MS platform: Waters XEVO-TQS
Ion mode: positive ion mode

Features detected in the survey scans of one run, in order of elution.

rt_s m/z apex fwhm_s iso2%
19 144.824 1.3e8 8 -
19 144.632 1.2e8 8 -
19 144.568 1.2e8 8 -
19 145.144 1.2e8 8 -
19 144.504 1.2e8 8 -
19 128.942 1.2e8 6 -
19 145.208 1.2e8 8 -
19 104.543 1.1e8 6 -
19 144.376 1.1e8 8 -
19 133.681 1.1e8 6 -
19 145.272 1.1e8 8 -
19 103.519 1.0e8 6 -
19 134.450 1.0e8 6 -
19 144.184 9.5e7 8 -
19 144.248 9.1e7 8 -
19 143.992 8.9e7 8 -
19 144.312 8.8e7 8 -
19 143.864 8.7e7 8 -
19 143.928 8.6e7 8 -
19 133.617 8.3e7 6 -
19 160.898 8.2e7 10 -
19 143.799 7.7e7 8 -
19 129.327 7.6e7 6 -
19 161.026 7.4e7 8 -
19 160.962 7.3e7 8 -
19 143.735 7.3e7 8 -
19 161.090 7.3e7 10 -
19 160.770 7.0e7 8 -
19 160.706 6.8e7 10 -
19 160.642 6.5e7 8 -
19 161.154 6.4e7 8 -
19 120.169 6.0e7 6 -
19 161.218 5.6e7 8 -
19 120.233 5.3e7 8 -
19 120.105 5.3e7 8 -
19 119.913 5.2e7 8 -
19 120.041 5.2e7 8 -
19 143.607 4.9e7 8 -
19 119.977 4.9e7 8 -
19 119.785 4.7e7 6 -
19 120.297 4.7e7 8 -
19 133.553 4.7e7 6 -
19 119.849 4.6e7 8 -
19 105.055 4.5e7 6 -
19 103.454 4.5e7 6 -
19 161.282 4.4e7 8 -
19 119.721 4.3e7 6 -
19 306.894 4.3e7 6 -
19 104.863 4.3e7 6 -
19 104.991 4.2e7 6 -
19 306.958 4.1e7 6 -
19 104.671 4.0e7 6 -
19 120.361 3.9e7 8 -
19 102.110 3.8e7 6 -
19 101.982 3.8e7 8 -
19 307.086 3.8e7 6 -
19 306.702 3.7e7 6 -
19 105.248 3.7e7 6 -
19 306.766 3.7e7 6 -
19 101.917 3.6e7 10 -
19 120.425 3.6e7 8 -
19 102.046 3.5e7 6 -
19 101.853 3.4e7 6 -
19 161.346 3.3e7 10 -
19 102.238 3.3e7 8 -
19 307.150 3.3e7 6 -
19 101.789 3.3e7 10 -
19 119.657 3.2e7 8 -
19 102.174 3.1e7 12 -
19 101.725 3.0e7 10 -
19 102.302 2.8e7 8 -
19 119.593 2.8e7 8 -
19 121.450 2.7e7 20 -
19 102.366 2.6e7 6 -
19 101.661 2.4e7 6 -
19 158.272 2.3e7 10 -
19 120.489 2.3e7 10 -
19 157.888 2.1e7 12 -
19 157.760 2.1e7 12 -
19 102.430 2.1e7 12 -
19 158.080 2.0e7 12 -
19 158.144 2.0e7 14 -
19 158.208 1.7e7 12 -
21 122.410 1.3e8 37 -
21 121.642 1.3e8 39 -
21 122.474 1.2e8 31 -
21 121.578 1.2e8 22 -
21 121.514 7.8e7 14 -
21 132.144 6.2e7 14 -
21 132.080 6.1e7 14 -
21 132.208 6.1e7 14 -
21 132.273 5.9e7 14 -
21 131.888 5.8e7 14 -
21 132.016 5.7e7 14 -
21 131.952 5.5e7 14 -
21 132.337 5.2e7 14 -
21 131.824 4.9e7 14 -
21 131.760 4.7e7 14 -
21 131.696 4.3e7 14 -
21 132.401 4.0e7 14 -
